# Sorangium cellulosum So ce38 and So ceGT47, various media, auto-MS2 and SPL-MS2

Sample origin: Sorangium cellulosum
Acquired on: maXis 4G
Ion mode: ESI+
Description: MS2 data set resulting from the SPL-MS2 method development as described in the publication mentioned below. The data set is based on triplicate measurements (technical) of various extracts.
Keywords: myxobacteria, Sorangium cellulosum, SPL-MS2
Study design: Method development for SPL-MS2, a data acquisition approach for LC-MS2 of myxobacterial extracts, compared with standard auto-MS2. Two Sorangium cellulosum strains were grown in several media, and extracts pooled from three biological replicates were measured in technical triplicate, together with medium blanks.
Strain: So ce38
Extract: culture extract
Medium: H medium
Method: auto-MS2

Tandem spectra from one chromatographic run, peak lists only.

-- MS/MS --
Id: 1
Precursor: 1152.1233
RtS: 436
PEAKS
161.081: 5
169.124: 8
187.133: 41
205.143: 100
206.147: 12
245.102: 8
253.107: 13
271.116: 26
272.120: 9
273.122: 5
289.126: 12
303.142: 5
307.139: 13
321.154: 76
322.158: 16
365.216: 15
366.218: 7
431.190: 9
467.212: 10
482.160: 5
511.269: 5
713.562: 5

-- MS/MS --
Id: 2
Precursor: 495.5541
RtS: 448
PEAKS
153.128: 13
161.080: 10
171.138: 100
172.143: 20
179.071: 5
189.148: 14
195.061: 5
209.080: 17
213.079: 8
227.091: 5
239.092: 6
245.102: 5
253.107: 21
254.112: 11
257.100: 22
271.117: 29
281.175: 11
289.127: 8
307.140: 4
308.142: 5
349.221: 10
350.229: 5

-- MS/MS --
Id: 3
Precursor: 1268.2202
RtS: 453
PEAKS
245.103: 7
253.105: 20
257.101: 8
271.118: 41
289.128: 13
307.137: 39
308.141: 6
321.153: 100
321.190: 40
322.157: 15
323.159: 8
413.180: 7
431.191: 12
463.217: 8
467.210: 17
481.227: 13
641.296: 6
930.705: 6
1093.532: 6
1107.545: 7
1221.987: 6
1225.562: 10

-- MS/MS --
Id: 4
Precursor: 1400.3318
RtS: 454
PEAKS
245.101: 8
253.105: 10
261.097: 9
271.117: 38
275.113: 8
289.127: 9
293.121: 8
307.138: 13
321.154: 100
321.190: 24
322.156: 10
385.147: 9
399.163: 7
431.190: 18
439.179: 29
440.184: 11
453.198: 8
467.211: 8
481.225: 13
481.261: 10
599.253: 8
627.285: 14

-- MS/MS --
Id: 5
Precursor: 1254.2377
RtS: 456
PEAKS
171.138: 10
189.149: 10
239.092: 15
253.107: 18
257.102: 21
271.118: 50
272.122: 10
275.112: 11
289.128: 21
293.123: 22
307.139: 39
308.142: 8
321.154: 100
322.157: 10
335.206: 26
349.222: 12
417.174: 11
431.191: 17
439.180: 38
453.196: 33
454.200: 9
467.212: 15

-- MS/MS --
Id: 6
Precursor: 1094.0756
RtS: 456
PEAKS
161.082: 12
171.138: 14
239.091: 27
245.102: 13
253.107: 48
257.102: 36
271.117: 100
289.128: 27
293.123: 20
294.125: 13
307.139: 50
321.153: 74
321.190: 17
322.156: 11
335.205: 19
381.156: 11
399.162: 12
431.191: 18
439.180: 22
453.197: 31
467.211: 15
481.264: 11

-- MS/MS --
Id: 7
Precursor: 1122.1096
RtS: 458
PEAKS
171.139: 25
177.076: 13
189.149: 12
239.091: 20
245.102: 9
253.107: 31
257.102: 29
271.117: 92
272.120: 14
275.113: 14
289.128: 33
293.123: 21
307.139: 48
321.154: 100
322.158: 13
335.206: 16
337.150: 12
349.221: 10
399.163: 9
431.191: 18
453.196: 22
467.211: 14

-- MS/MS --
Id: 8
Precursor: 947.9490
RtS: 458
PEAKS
161.081: 7
161.117: 10
239.091: 9
245.101: 13
253.107: 20
253.142: 9
254.110: 7
257.103: 15
271.118: 67
272.122: 13
273.122: 10
275.113: 6
289.128: 26
303.146: 11
307.139: 25
321.153: 100
321.191: 24
322.158: 10
381.154: 6
417.173: 7
431.188: 12
456.348: 7

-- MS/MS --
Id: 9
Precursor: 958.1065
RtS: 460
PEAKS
205.157: 5
231.174: 8
239.091: 5
261.184: 8
271.119: 6
329.248: 6
397.309: 8
409.345: 5
419.330: 19
420.331: 6
421.342: 6
437.340: 99
438.343: 34
439.353: 8
455.350: 100
456.355: 41
457.361: 12
473.361: 12
474.363: 7
595.362: 8
613.372: 16
614.376: 8

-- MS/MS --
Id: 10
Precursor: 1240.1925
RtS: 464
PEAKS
243.087: 5
245.102: 5
253.107: 13
257.102: 7
271.117: 36
272.120: 4
275.112: 7
289.128: 11
293.123: 6
307.139: 23
308.142: 4
321.154: 100
321.191: 28
322.157: 15
322.194: 6
431.190: 11
439.180: 22
440.183: 5
467.211: 11
481.226: 7
481.262: 6
627.285: 4

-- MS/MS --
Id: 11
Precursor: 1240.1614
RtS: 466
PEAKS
243.086: 5
253.107: 13
257.102: 8
271.117: 41
272.120: 6
275.112: 5
289.128: 11
293.122: 6
303.143: 5
307.138: 28
321.155: 100
321.190: 31
322.158: 16
322.194: 4
417.174: 4
431.190: 12
439.180: 22
440.183: 5
467.211: 14
481.226: 6
481.262: 6
599.253: 4

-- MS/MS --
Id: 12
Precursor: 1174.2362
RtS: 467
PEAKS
161.117: 4
239.092: 5
245.102: 4
253.107: 13
257.101: 7
271.117: 49
272.122: 10
275.113: 4
289.128: 17
303.144: 6
307.139: 25
308.141: 5
321.154: 100
321.190: 32
322.157: 14
322.195: 6
431.190: 14
439.180: 14
467.211: 12
481.228: 8
481.264: 6
627.284: 5

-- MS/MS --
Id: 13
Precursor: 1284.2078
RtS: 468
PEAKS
161.081: 7
171.138: 11
189.148: 8
257.102: 6
271.117: 14
275.111: 8
281.173: 5
293.122: 12
303.144: 5
307.136: 5
321.154: 100
322.157: 17
323.133: 67
324.137: 11
349.221: 29
350.225: 6
453.195: 8
455.174: 12
481.227: 8
483.205: 35
484.209: 7
615.248: 5

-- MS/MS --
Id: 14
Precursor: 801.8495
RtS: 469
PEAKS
171.139: 41
172.142: 17
189.148: 13
209.080: 18
231.086: 15
239.092: 74
240.094: 13
245.101: 21
253.106: 70
254.110: 15
257.102: 49
271.117: 100
272.121: 13
275.111: 12
289.127: 43
293.123: 24
307.137: 31
308.140: 12
321.153: 32
323.132: 20
349.221: 16
399.164: 12

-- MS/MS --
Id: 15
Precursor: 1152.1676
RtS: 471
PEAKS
161.082: 6
171.139: 16
187.132: 8
189.148: 12
205.143: 15
206.145: 6
253.106: 10
271.120: 15
289.127: 10
303.143: 8
307.137: 7
321.154: 100
322.159: 16
323.134: 46
324.136: 9
349.222: 26
365.215: 11
431.185: 6
451.181: 7
481.225: 6
483.206: 15
484.209: 7

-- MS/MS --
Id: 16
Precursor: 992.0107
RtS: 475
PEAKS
161.080: 26
171.138: 43
187.096: 9
189.148: 21
253.106: 17
255.083: 13
271.118: 17
273.097: 15
281.174: 10
289.127: 11
303.142: 12
305.118: 8
321.152: 100
322.156: 17
323.134: 77
324.136: 25
349.221: 28
350.225: 10
483.203: 7
604.210: 8
653.787: 10
975.493: 8

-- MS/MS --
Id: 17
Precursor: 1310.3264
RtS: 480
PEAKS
171.138: 33
189.149: 30
239.092: 19
253.107: 58
257.102: 29
271.117: 95
272.121: 17
281.173: 17
289.128: 27
293.122: 18
307.138: 100
308.142: 21
321.154: 42
335.207: 50
349.221: 87
350.225: 20
417.174: 26
431.190: 37
453.196: 62
454.199: 19
467.212: 25
495.280: 22

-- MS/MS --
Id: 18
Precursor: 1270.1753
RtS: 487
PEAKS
171.137: 18
189.149: 17
253.107: 32
257.102: 16
271.117: 58
289.128: 28
293.123: 23
307.138: 78
321.154: 92
322.159: 18
323.133: 100
324.136: 17
335.205: 20
349.221: 59
417.176: 13
431.190: 20
439.180: 36
440.185: 14
453.195: 18
467.212: 22
469.189: 23
483.206: 23

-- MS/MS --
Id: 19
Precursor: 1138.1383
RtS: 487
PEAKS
171.138: 25
177.076: 23
189.148: 20
239.089: 14
245.102: 13
253.106: 17
271.118: 64
289.128: 29
293.125: 16
303.142: 13
307.138: 58
308.142: 13
321.154: 100
323.133: 69
324.138: 17
349.221: 52
365.214: 15
399.165: 14
431.189: 19
467.208: 25
469.188: 15
483.209: 16

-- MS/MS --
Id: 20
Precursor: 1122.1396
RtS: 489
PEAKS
171.138: 10
189.149: 7
239.092: 13
245.101: 12
253.107: 18
257.102: 18
271.117: 70
272.119: 10
289.128: 26
293.124: 10
303.142: 8
307.139: 33
308.141: 8
321.154: 100
321.189: 13
322.158: 12
335.205: 11
349.220: 8
417.177: 8
431.191: 12
453.195: 18
467.210: 16

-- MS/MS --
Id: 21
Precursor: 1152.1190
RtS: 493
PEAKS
161.081: 11
171.138: 32
239.091: 7
245.104: 9
253.107: 16
271.118: 52
281.176: 9
287.112: 12
289.128: 22
307.139: 44
308.142: 17
321.154: 100
321.190: 10
322.158: 22
323.132: 17
337.149: 61
338.154: 13
349.221: 19
365.219: 11
431.191: 10
483.211: 7
497.224: 10

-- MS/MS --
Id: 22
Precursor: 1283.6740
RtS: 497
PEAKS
171.138: 21
189.148: 20
239.091: 12
253.107: 28
257.103: 13
271.117: 57
275.112: 10
289.127: 18
293.123: 13
307.138: 57
321.154: 100
322.158: 22
323.132: 12
337.149: 92
338.151: 12
349.222: 54
350.224: 15
365.216: 14
431.190: 19
439.180: 23
467.211: 15
497.222: 20

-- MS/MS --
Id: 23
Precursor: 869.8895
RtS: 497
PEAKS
210.088: 16
228.160: 14
258.124: 17
396.168: 19
454.197: 20
474.220: 14
537.233: 14
555.241: 20
594.255: 31
595.259: 17
612.265: 28
626.276: 16
665.298: 19
713.329: 15
731.337: 64
732.342: 38
798.342: 14
833.359: 20
834.359: 14
851.371: 100
852.373: 65
853.379: 22

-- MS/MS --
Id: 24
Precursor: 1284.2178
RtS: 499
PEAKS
171.139: 12
177.075: 15
189.149: 20
239.090: 17
253.108: 13
257.101: 10
271.118: 39
289.127: 17
307.138: 44
308.142: 10
321.154: 100
322.158: 18
323.133: 17
337.148: 86
347.205: 13
349.221: 35
350.223: 13
365.216: 35
366.224: 13
433.170: 11
439.181: 15
467.214: 15

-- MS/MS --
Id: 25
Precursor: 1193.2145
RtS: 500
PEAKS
228.160: 63
229.163: 10
246.170: 100
247.173: 20
253.106: 15
271.117: 13
272.122: 4
281.174: 6
289.131: 5
307.140: 13
321.153: 21
322.157: 5
337.152: 6
349.220: 6
431.188: 5
453.192: 5
467.210: 7
468.215: 4

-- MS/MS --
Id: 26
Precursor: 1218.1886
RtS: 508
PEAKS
189.151: 19
239.091: 15
246.167: 23
253.107: 27
269.103: 17
271.117: 74
272.120: 16
287.114: 17
289.128: 25
293.125: 17
307.138: 64
308.139: 19
321.153: 100
323.129: 15
331.218: 15
335.204: 18
337.147: 37
338.153: 17
349.220: 45
431.190: 25
453.192: 28
467.209: 39

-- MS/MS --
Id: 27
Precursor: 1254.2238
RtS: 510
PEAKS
171.138: 17
189.148: 20
239.092: 15
253.107: 43
257.102: 30
271.118: 100
272.121: 17
275.112: 14
289.128: 26
293.122: 24
307.139: 90
308.141: 14
321.154: 74
322.157: 12
335.206: 18
349.221: 43
399.163: 13
417.175: 23
431.190: 30
439.180: 45
453.196: 46
467.211: 33

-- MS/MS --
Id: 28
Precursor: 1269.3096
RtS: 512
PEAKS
171.137: 14
189.149: 14
239.090: 14
245.101: 12
253.107: 38
257.101: 17
271.117: 82
272.120: 12
289.128: 25
293.123: 13
307.138: 85
321.154: 100
322.158: 18
335.206: 13
337.149: 44
349.221: 45
399.163: 16
417.174: 17
431.189: 29
439.180: 39
453.196: 30
467.211: 40

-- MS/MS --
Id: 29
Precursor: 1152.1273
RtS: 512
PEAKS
171.138: 40
189.149: 29
245.102: 12
253.107: 38
257.102: 19
269.102: 15
271.117: 86
272.121: 13
281.175: 10
287.112: 22
289.128: 33
307.138: 63
321.154: 100
322.158: 21
323.134: 10
337.149: 79
338.153: 19
349.221: 47
350.224: 12
431.189: 14
447.184: 16
467.210: 17

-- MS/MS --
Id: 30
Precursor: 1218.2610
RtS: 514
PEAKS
171.137: 17
189.149: 12
253.106: 21
271.117: 49
281.175: 12
289.128: 15
307.138: 43
308.142: 10
321.153: 100
322.156: 21
335.204: 13
337.148: 79
338.151: 18
349.221: 42
350.224: 12
431.190: 11
439.179: 19
447.183: 16
467.212: 13
483.205: 13
497.222: 11
657.296: 10

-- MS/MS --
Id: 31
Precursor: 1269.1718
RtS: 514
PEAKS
253.106: 17
257.101: 4
271.118: 45
272.120: 6
289.128: 14
303.143: 10
307.138: 22
321.154: 100
321.190: 28
322.158: 16
322.192: 6
323.158: 5
413.179: 5
431.189: 11
432.193: 4
467.210: 14
468.213: 4
481.223: 7
481.261: 6
627.284: 4
641.299: 4

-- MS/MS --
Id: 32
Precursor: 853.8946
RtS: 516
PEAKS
210.086: 7
247.111: 8
258.123: 12
315.144: 6
403.164: 9
433.220: 8
438.202: 7
521.236: 8
560.249: 14
578.258: 28
579.263: 10
596.268: 15
597.271: 5
649.296: 7
715.345: 5
764.339: 7
807.380: 6
817.364: 13
818.368: 9
835.377: 100
836.380: 45
837.382: 14

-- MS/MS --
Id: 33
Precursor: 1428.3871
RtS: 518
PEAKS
189.149: 8
253.107: 11
257.102: 7
271.117: 30
281.174: 6
289.128: 9
307.138: 24
321.154: 100
322.157: 17
349.221: 46
350.224: 10
431.190: 15
439.180: 21
449.200: 6
453.195: 6
467.211: 18
481.227: 13
495.278: 6
509.294: 11
599.253: 7
627.284: 7
641.299: 7

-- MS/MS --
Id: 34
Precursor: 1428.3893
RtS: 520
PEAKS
171.139: 10
253.107: 16
271.117: 34
272.122: 7
275.110: 9
281.172: 8
289.126: 7
303.145: 7
307.138: 21
321.154: 100
322.158: 16
349.221: 36
350.223: 10
403.159: 7
431.191: 12
439.179: 18
453.196: 8
467.211: 15
481.224: 10
509.296: 8
627.285: 7
641.301: 7

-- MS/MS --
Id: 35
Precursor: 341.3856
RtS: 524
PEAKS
182.096: 4
200.070: 7
217.097: 11
231.113: 6
242.116: 7
264.174: 16
265.177: 6
266.191: 6
267.196: 7
268.133: 6
268.205: 18
269.207: 6
282.186: 9
306.184: 6
324.196: 100
325.198: 20
326.199: 7

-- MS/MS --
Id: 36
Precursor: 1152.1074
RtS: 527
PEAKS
161.080: 8
171.138: 37
189.149: 27
253.106: 27
269.102: 9
271.117: 67
272.121: 11
281.174: 10
287.111: 23
289.128: 20
303.143: 8
307.138: 35
321.154: 100
322.157: 18
323.133: 9
335.206: 11
337.148: 58
338.153: 11
349.222: 43
350.225: 13
431.190: 11
447.185: 9

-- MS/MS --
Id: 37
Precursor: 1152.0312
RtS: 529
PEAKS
171.138: 23
189.149: 21
239.090: 10
253.107: 28
257.101: 19
271.117: 92
272.121: 9
281.174: 15
287.111: 16
289.129: 25
307.138: 38
321.154: 100
322.156: 15
335.206: 17
337.148: 55
349.221: 52
350.225: 14
431.190: 13
447.186: 10
453.195: 9
467.210: 14
497.218: 9

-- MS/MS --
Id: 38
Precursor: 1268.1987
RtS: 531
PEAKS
171.138: 10
189.149: 9
243.086: 5
253.107: 11
257.102: 8
271.118: 33
272.121: 4
275.112: 6
281.174: 5
289.128: 11
293.123: 6
303.143: 4
307.139: 24
321.155: 100
322.157: 17
349.222: 35
350.225: 7
431.191: 10
439.180: 24
467.211: 11
481.226: 6
599.253: 5

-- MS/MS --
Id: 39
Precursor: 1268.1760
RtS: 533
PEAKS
171.138: 10
189.149: 10
243.086: 5
253.107: 11
257.102: 8
271.118: 32
272.121: 5
275.112: 5
281.174: 5
289.128: 11
293.123: 6
307.139: 22
321.155: 100
322.157: 14
335.206: 5
349.222: 32
350.225: 6
431.190: 10
439.181: 22
440.183: 6
467.211: 10
481.227: 6

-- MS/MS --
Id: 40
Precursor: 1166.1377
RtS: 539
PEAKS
161.080: 9
171.138: 28
189.149: 30
190.152: 5
253.106: 14
271.117: 26
281.174: 7
287.112: 7
289.128: 8
301.127: 7
302.133: 6
303.141: 7
321.154: 100
322.157: 15
337.148: 46
338.152: 5
349.222: 34
350.225: 7
461.204: 5
481.228: 5
497.225: 10
641.296: 5

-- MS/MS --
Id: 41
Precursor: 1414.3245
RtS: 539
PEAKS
171.138: 13
189.148: 14
253.107: 25
257.102: 15
271.117: 78
272.121: 13
289.129: 22
293.122: 14
307.139: 64
321.154: 100
322.158: 18
335.206: 14
349.222: 63
399.164: 19
417.174: 18
431.189: 28
439.179: 39
453.194: 33
454.197: 12
467.210: 40
613.269: 15
627.283: 16

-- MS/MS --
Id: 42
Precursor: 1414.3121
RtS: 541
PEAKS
239.091: 12
253.106: 31
257.102: 14
271.117: 61
275.113: 18
289.128: 22
293.122: 12
307.139: 66
321.154: 100
322.157: 19
335.204: 15
349.221: 56
350.224: 14
417.175: 17
431.191: 31
439.180: 36
453.196: 29
467.210: 37
481.227: 12
495.276: 12
509.293: 16
627.283: 20

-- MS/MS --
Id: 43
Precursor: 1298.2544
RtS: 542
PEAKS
189.150: 8
239.089: 9
253.106: 15
257.102: 17
271.117: 47
275.111: 11
289.127: 10
293.122: 23
303.141: 8
307.138: 14
321.153: 100
322.156: 20
337.148: 54
338.151: 9
349.221: 55
350.225: 14
449.198: 12
453.195: 22
467.210: 11
469.191: 9
481.225: 10
497.218: 12

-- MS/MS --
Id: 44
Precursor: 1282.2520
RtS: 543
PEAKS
171.138: 19
189.148: 12
239.090: 12
253.106: 23
257.100: 17
271.117: 78
272.120: 9
289.127: 30
293.122: 12
303.143: 9
307.138: 34
321.154: 100
322.157: 15
349.221: 52
350.225: 9
381.154: 9
399.164: 10
417.174: 9
431.189: 16
453.196: 29
467.211: 21
481.226: 10

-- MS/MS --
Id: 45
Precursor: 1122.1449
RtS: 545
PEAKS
171.138: 38
189.149: 31
239.092: 15
245.101: 11
253.107: 34
257.101: 27
271.118: 82
272.121: 12
281.176: 14
289.128: 39
290.131: 9
307.138: 56
308.142: 13
321.154: 100
322.157: 24
335.207: 12
349.221: 65
350.224: 13
399.162: 10
417.173: 10
467.211: 23
975.506: 11

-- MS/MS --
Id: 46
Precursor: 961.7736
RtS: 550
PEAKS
171.138: 30
189.148: 14
195.066: 13
239.092: 29
245.102: 17
253.107: 58
254.111: 14
257.103: 21
271.117: 100
272.121: 18
281.176: 12
289.127: 28
293.125: 15
307.138: 31
321.155: 44
349.221: 12
417.175: 18
423.361: 27
424.364: 14
431.189: 12
441.372: 45
442.376: 18

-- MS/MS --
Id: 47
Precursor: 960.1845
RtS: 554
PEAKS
163.060: 9
203.180: 9
217.195: 5
219.174: 5
221.191: 5
247.205: 5
315.266: 4
321.081: 8
339.091: 5
383.330: 4
405.350: 8
423.361: 85
424.364: 28
425.369: 4
441.372: 100
442.375: 31
443.377: 5
581.381: 4
599.392: 19
600.395: 8
617.404: 6

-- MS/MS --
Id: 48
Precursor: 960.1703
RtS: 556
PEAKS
163.061: 10
203.179: 15
217.195: 8
221.190: 11
229.198: 8
233.188: 7
321.153: 8
339.092: 17
365.319: 8
383.332: 9
405.350: 13
423.361: 100
424.363: 32
437.339: 22
438.344: 8
441.373: 96
442.373: 36
443.377: 7
455.352: 33
456.355: 26
599.395: 16
600.394: 15

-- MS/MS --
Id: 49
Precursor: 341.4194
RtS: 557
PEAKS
158.059: 16
170.058: 9
172.076: 7
188.071: 54
189.074: 7
196.112: 37
197.113: 10
198.128: 7
200.071: 67
201.074: 19
202.086: 40
208.113: 8
210.127: 21
217.097: 100
218.100: 16
240.101: 14
256.133: 17
268.131: 8
268.206: 16
324.196: 96
325.200: 22
326.201: 8

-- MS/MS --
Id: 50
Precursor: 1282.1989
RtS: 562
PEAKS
171.138: 14
189.149: 10
253.107: 7
257.101: 8
271.117: 19
275.112: 9
281.175: 5
289.127: 4
293.123: 8
307.138: 6
321.154: 100
322.157: 17
349.222: 30
350.224: 6
431.190: 5
453.196: 7
481.227: 8
509.293: 6

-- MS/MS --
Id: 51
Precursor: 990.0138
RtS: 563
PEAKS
153.126: 6
161.082: 9
171.138: 31
185.080: 6
189.148: 21
253.107: 6
271.116: 31
272.118: 13
281.173: 10
285.135: 6
289.129: 12
293.123: 6
303.145: 10
321.154: 100
322.158: 25
331.209: 8
349.222: 21
350.228: 6
453.198: 7
467.211: 7
481.224: 6
509.292: 6

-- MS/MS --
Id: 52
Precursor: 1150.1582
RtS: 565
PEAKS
171.138: 19
189.149: 17
219.175: 11
253.105: 9
271.117: 30
289.129: 8
303.143: 8
305.088: 7
321.154: 83
322.157: 19
349.221: 50
350.227: 7
383.331: 8
423.361: 55
424.364: 32
441.373: 100
442.375: 36
443.384: 9
481.226: 8
599.392: 26
600.397: 15
617.407: 14

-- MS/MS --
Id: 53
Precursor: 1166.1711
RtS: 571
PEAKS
161.081: 4
171.139: 27
189.148: 12
269.102: 8
271.118: 16
272.121: 5
281.174: 10
289.128: 5
301.126: 6
303.144: 9
321.154: 100
322.157: 15
337.149: 46
338.151: 7
349.222: 37
350.226: 9
497.219: 7

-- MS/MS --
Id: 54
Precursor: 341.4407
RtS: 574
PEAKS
156.080: 7
158.060: 17
170.096: 5
172.077: 5
184.111: 5
196.112: 14
198.090: 4
200.070: 21
202.087: 9
217.097: 13
240.103: 5
241.109: 6
264.174: 7
266.190: 7
268.206: 17
280.207: 5
282.185: 10
306.185: 5
324.196: 100
325.199: 21
326.202: 4

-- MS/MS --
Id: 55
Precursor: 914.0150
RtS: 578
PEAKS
203.180: 6
217.195: 6
219.174: 4
221.189: 7
225.075: 5
233.190: 7
247.205: 5
279.106: 6
305.086: 6
315.268: 4
383.329: 6
405.349: 11
423.361: 85
424.364: 26
425.368: 5
441.372: 100
442.375: 32
443.377: 5
581.382: 4
599.392: 15
600.394: 5

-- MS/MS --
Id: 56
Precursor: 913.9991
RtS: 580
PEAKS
203.179: 7
217.195: 7
221.190: 7
225.075: 4
233.190: 6
247.206: 6
279.107: 5
305.086: 6
315.268: 5
321.154: 5
383.330: 7
405.350: 10
423.361: 88
424.365: 30
425.368: 4
441.372: 100
442.375: 36
443.379: 5
599.393: 18
600.395: 7

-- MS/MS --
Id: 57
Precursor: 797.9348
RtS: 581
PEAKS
203.179: 11
205.158: 5
207.174: 5
215.178: 5
217.195: 12
219.174: 8
221.190: 7
229.193: 5
233.189: 8
247.205: 10
315.267: 8
383.328: 10
405.349: 10
406.353: 5
423.361: 80
424.365: 40
425.369: 4
441.372: 100
442.375: 33
443.379: 6
599.392: 13
600.391: 8

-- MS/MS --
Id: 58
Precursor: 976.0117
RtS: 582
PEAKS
161.081: 12
171.137: 27
189.148: 16
239.092: 8
245.100: 9
253.107: 27
257.102: 13
271.117: 60
272.121: 10
281.173: 12
289.128: 31
303.142: 10
307.139: 42
321.154: 100
322.157: 16
335.206: 7
349.221: 36
350.226: 8
431.189: 14
467.212: 22
468.213: 8
481.226: 8

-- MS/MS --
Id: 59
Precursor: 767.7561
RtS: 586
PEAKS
189.165: 9
203.179: 12
207.175: 8
215.179: 7
217.196: 8
219.175: 7
221.189: 8
229.194: 8
233.188: 9
247.206: 14
261.221: 9
315.266: 8
383.329: 11
405.350: 17
406.351: 6
423.361: 100
424.364: 42
425.371: 6
441.371: 98
442.376: 42
599.392: 15
600.392: 8

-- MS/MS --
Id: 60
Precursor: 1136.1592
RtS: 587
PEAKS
171.139: 28
172.143: 7
189.148: 20
245.102: 8
253.106: 15
257.102: 10
271.117: 54
272.123: 9
281.175: 10
289.129: 27
290.131: 9
303.143: 8
307.138: 26
321.154: 100
322.157: 19
349.221: 32
350.224: 7
381.154: 9
399.163: 8
431.189: 16
467.212: 13
591.260: 11

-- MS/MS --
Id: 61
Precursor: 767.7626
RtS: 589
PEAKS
189.161: 14
203.178: 25
217.195: 15
219.174: 8
221.190: 15
233.191: 13
245.188: 6
247.206: 16
257.230: 6
261.218: 10
275.236: 8
287.239: 8
383.327: 10
405.349: 23
423.361: 100
424.363: 26
425.369: 8
441.371: 93
442.374: 27
443.379: 9
599.391: 22
600.397: 9

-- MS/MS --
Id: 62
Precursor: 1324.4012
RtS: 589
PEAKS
199.170: 36
200.173: 7
217.181: 35
218.183: 6
239.091: 9
253.107: 20
271.116: 44
272.118: 9
289.127: 9
307.138: 18
309.206: 10
321.154: 100
322.158: 23
377.251: 40
413.174: 9
417.172: 8
423.358: 8
431.189: 18
467.212: 13
481.225: 13
537.324: 8
627.282: 10

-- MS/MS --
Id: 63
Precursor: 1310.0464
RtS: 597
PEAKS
171.139: 14
172.141: 5
189.150: 14
253.108: 6
271.116: 22
281.174: 7
282.175: 4
289.130: 4
303.142: 9
321.154: 100
322.157: 17
323.156: 4
349.221: 47
350.223: 9
481.225: 18
509.294: 6
510.298: 4
641.302: 7
